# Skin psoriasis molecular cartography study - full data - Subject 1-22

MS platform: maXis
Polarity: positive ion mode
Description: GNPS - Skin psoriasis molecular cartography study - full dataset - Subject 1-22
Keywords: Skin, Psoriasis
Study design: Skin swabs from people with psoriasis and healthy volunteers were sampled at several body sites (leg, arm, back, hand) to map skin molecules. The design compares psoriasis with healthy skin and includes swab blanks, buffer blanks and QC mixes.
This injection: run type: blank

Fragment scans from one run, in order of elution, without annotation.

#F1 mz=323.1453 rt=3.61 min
peak_mz	int
323.145	100
115.076	39
321.128	27
209.080	23
290.196	19
278.197	17
192.140	14
284.131	13
277.848	13
307.209	13
305.024	12
294.215	9
218.109	8
291.930	7
173.144	3

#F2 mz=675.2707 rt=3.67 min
peak_mz	int
151.041	100
313.090	84
181.050	65
314.168	21
137.060	21
208.991	21
199.051	18
277.039	18
451.264	17
474.143	16
192.891	15
169.045	14
314.091	14
673.254	14
272.111	14
279.090	14
343.117	14
385.053	14

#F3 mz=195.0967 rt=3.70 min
peak_mz	int
135.046	100
195.099	100
167.112	53
193.124	27

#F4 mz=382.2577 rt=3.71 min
peak_mz	int
269.093	100
254.812	85
99.043	76
111.121	60
308.220	59
345.196	58
183.059	54
321.121	50
361.937	49
345.248	48
368.272	48
157.046	47
160.957	46
231.150	46
331.222	46
365.063	45
365.275	42
311.097	40

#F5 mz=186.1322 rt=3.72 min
peak_mz	int
186.129	100
163.116	96
181.124	46
145.105	27
99.059	14
116.982	11
128.096	10
95.019	9
181.953	9
125.095	7
149.097	6

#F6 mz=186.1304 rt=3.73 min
peak_mz	int
186.129	100
163.117	71
181.125	61
164.117	24
145.102	22
89.041	13
128.951	11
181.973	11
177.115	10
179.975	10
93.038	9

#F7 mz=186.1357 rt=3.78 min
peak_mz	int
163.115	100
181.125	36
164.118	26
145.105	18
127.095	13
95.051	9
125.033	7
107.052	6
75.025	5
167.105	5
167.033	5
182.120	5
183.898	4
168.145	4
153.953	4

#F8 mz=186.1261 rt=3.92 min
peak_mz	int
163.116	100
181.123	29
164.116	18
89.043	9
75.028	8
136.083	8
161.098	8
162.103	8
145.100	8
143.063	7
109.064	6
177.018	4

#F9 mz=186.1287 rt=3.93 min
peak_mz	int
163.114	100
186.131	82
181.126	33
145.104	18
164.117	16
127.091	13
115.057	8
83.084	6
125.984	6
182.131	5
128.943	5
143.997	5
146.962	4
99.066	4

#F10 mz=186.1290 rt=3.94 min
peak_mz	int
163.116	100
186.129	88
127.090	20
164.115	9
170.970	9
181.125	9
146.107	8
117.071	7
121.069	5
95.015	4
84.961	4
145.100	4

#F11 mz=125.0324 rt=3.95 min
peak_mz	int
84.959	100
108.045	73
120.985	64
113.964	13

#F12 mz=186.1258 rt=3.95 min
peak_mz	int
163.116	100
186.129	85
181.123	23
127.093	13
164.116	11
145.105	9
182.123	8
99.063	8
97.969	5
116.002	5
128.095	4

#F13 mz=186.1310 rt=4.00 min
peak_mz	int
163.115	100
186.131	83
181.124	24
145.105	18
164.113	15
127.094	7
99.060	5
127.039	5
117.039	4
182.122	4
89.043	4
83.086	4
125.130	4
125.093	4

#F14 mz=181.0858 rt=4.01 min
peak_mz	int
181.088	100
159.971	46
135.085	18
154.961	17
125.023	15
157.975	15
175.979	13
163.130	12
122.054	5

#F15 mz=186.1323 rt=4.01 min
peak_mz	int
163.115	100
186.131	67
181.127	52
127.094	19
164.118	11
145.111	7
183.123	6
182.127	5
177.021	5
135.076	5
157.121	5
142.960	4
140.113	4
146.099	4
89.041	4

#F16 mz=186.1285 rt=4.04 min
peak_mz	int
163.114	100
186.130	87
181.125	48
145.106	16
182.125	16
127.092	13
99.066	10
117.072	9
164.118	8
95.019	6
75.024	6
93.037	6
163.072	6

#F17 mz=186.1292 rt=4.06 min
peak_mz	int
163.114	100
186.131	77
181.126	45
164.119	19
145.104	13
127.094	5

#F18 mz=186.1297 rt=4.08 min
peak_mz	int
163.113	100
186.132	64
181.127	35
145.106	23
164.117	22
150.135	5
146.106	5
149.003	5
121.069	5
127.092	4
75.028	4
99.060	4

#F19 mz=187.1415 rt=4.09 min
peak_mz	int
163.114	100
181.124	30
145.104	21
164.115	11
127.093	9
182.127	7

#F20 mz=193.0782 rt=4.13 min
peak_mz	int
135.040	100

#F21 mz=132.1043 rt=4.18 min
peak_mz	int
132.101	100
115.068	14
122.022	4

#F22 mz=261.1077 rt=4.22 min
peak_mz	int
261.107	100
227.124	28
187.063	19
138.061	18
259.131	17
214.994	16
95.087	15
214.213	13
200.980	13
167.068	12
182.125	11
167.802	9

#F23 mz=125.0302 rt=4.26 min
peak_mz	int
125.029	100
120.976	28

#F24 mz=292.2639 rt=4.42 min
peak_mz	int
219.174	100
292.266	74
220.174	46
174.118	19
209.104	16
245.136	12
253.143	11
254.943	11
187.109	11
97.070	10
243.042	10
133.968	9
276.259	9
203.147	8
275.186	8
159.926	7
213.986	7
237.184	7

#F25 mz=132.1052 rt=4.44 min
peak_mz	int
86.095	100

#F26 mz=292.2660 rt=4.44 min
peak_mz	int
219.174	100
292.262	29
264.094	16
220.176	14
175.038	13
275.219	12
245.151	9
231.160	9
235.044	6
237.120	6
264.871	5

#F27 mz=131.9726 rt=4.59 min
peak_mz	int
86.092	100
88.014	43
131.975	34

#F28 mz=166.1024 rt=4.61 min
peak_mz	int
162.007	100
150.058	78
149.127	75
120.079	74
124.088	59

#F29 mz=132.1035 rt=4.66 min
peak_mz	int
132.100	100
86.095	20

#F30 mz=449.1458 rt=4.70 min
peak_mz	int
393.085	100
429.254	15
163.010	13
200.146	12
447.266	12
446.270	12
337.025	11
383.147	11
227.164	11
444.984	11
382.914	10
185.120	9
365.185	9
336.964	9
447.227	9
241.954	9
343.193	8
308.105	7

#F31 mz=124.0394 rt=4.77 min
peak_mz	int
124.087	100
124.038	45
123.057	13
124.153	9

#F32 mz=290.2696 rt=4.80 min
peak_mz	int
242.247	100
288.269	95
206.120	69
228.010	69
271.227	60
194.201	58
233.072	52
121.114	47
263.124	43

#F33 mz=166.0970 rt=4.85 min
peak_mz	int
166.097	100
125.986	25
144.005	13
162.010	13
131.064	5

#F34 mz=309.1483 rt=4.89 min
peak_mz	int
309.152	100
178.076	35
185.094	32
307.248	31
163.076	28
289.224	25
127.116	23
229.079	22
165.062	21
277.125	19
208.068	18
290.187	16
307.193	16
270.046	16
273.152	14
273.903	10
233.160	7
140.010	5

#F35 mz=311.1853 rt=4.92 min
peak_mz	int
255.128	100
237.112	58
114.136	24
133.052	23
277.205	21
80.944	21
220.135	21
137.065	20
234.934	19
288.032	19
309.203	19
193.094	18
221.029	18
290.019	17
83.087	15
253.143	12
309.150	12
197.117	12

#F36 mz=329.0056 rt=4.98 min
peak_mz	int
98.984	100
174.991	82
252.997	62
176.989	53
251.000	42
329.004	23
327.005	13
175.989	5
251.997	5
116.995	4
254.995	4

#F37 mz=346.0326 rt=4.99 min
peak_mz	int
98.984	100
174.993	55
328.999	45
327.010	45
250.999	36
331.002	19
176.985	14
330.010	12
252.992	12
327.220	12
254.002	11
327.999	11
341.879	10
181.006	9
208.852	9
251.204	8
303.012	8
332.008	8

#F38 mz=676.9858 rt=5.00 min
peak_mz	int
348.990	100
350.988	81
352.985	28
177.112	18
274.993	12
272.984	10
660.391	8
176.992	8
297.137	8
330.900	8
675.404	8
510.792	7
403.172	7
639.148	7
576.301	7
352.225	6
252.984	6
253.002	6

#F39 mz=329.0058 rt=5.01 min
peak_mz	int
98.984	100
174.993	58
251.001	37
176.991	34
253.001	24
329.005	7
135.006	6
252.008	6
97.994	5
189.069	5
299.855	5
161.094	5
311.236	5
159.063	5
213.142	4
253.992	4

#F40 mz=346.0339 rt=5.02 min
peak_mz	int
98.984	100
174.991	71
327.007	67
251.001	44
252.999	44
329.004	38
331.001	23
176.988	21
330.008	19
279.052	14
169.076	14
224.106	12
325.108	12
254.998	11
219.083	9
329.049	7
291.747	7
292.246	7

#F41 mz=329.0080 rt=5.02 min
peak_mz	int
174.991	100
98.984	79
253.000	51
251.003	23
176.990	17
116.998	12
327.003	11
254.991	9
140.012	8
188.054	7
253.995	6
271.042	6
216.023	5
288.128	5
327.179	5
269.024	4

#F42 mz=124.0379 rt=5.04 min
peak_mz	int
124.086	100
124.038	28
124.204	7
123.935	3

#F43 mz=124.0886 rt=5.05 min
peak_mz	int
124.089	100
109.409	5

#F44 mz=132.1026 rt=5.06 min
peak_mz	int
132.104	100
86.096	28
115.082	24

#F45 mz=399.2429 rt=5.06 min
peak_mz	int
399.239	100
211.040	29
379.318	24
321.114	23
133.100	18
109.064	17
296.892	16
351.965	16
296.161	16
344.173	11

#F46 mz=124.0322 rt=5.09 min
peak_mz	int
114.969	100

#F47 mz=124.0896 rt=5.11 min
peak_mz	int
124.088	100
107.070	8
107.765	4
94.680	3

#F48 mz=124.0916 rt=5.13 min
peak_mz	int
124.086	100
123.051	30
124.039	30
123.080	9

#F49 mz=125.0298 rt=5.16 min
peak_mz	int
84.958	100

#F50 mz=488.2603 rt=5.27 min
peak_mz	int
415.210	100
119.085	49
151.074	21
136.089	21
259.061	17
261.214	15
173.104	14
183.112	14
205.103	14
80.948	13
444.254	11
216.869	11
244.188	11
386.245	11
196.115	10
282.139	9
328.137	9
475.237	9

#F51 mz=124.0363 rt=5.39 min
peak_mz	int
124.038	100
79.057	13

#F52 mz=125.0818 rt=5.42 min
peak_mz	int
120.981	100
102.971	84
84.957	79
108.043	75

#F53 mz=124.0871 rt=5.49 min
peak_mz	int
124.086	100
124.040	30
123.055	10
123.088	10

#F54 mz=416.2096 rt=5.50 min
peak_mz	int
119.086	100
135.079	19
120.090	4

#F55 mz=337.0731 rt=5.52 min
peak_mz	int
337.071	100
181.089	26
121.097	20
291.850	20
296.153	18
107.068	17
189.106	17
299.058	14
271.941	12
282.250	12
331.215	11
335.226	11

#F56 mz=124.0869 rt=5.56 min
peak_mz	int
124.087	100
124.034	47
123.092	9

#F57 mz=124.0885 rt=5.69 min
peak_mz	int
124.086	100
84.957	20
81.936	14

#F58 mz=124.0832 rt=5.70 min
peak_mz	int
124.086	100
124.120	16

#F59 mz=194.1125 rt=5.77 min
peak_mz	int
151.084	100
178.131	94
152.033	25

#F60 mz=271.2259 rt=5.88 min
peak_mz	int
271.223	100
253.224	44
217.192	22
83.086	18
125.126	18
211.994	17
255.154	16
143.137	14
214.215	13
230.142	13
269.208	13
256.131	12
235.200	12
269.166	12
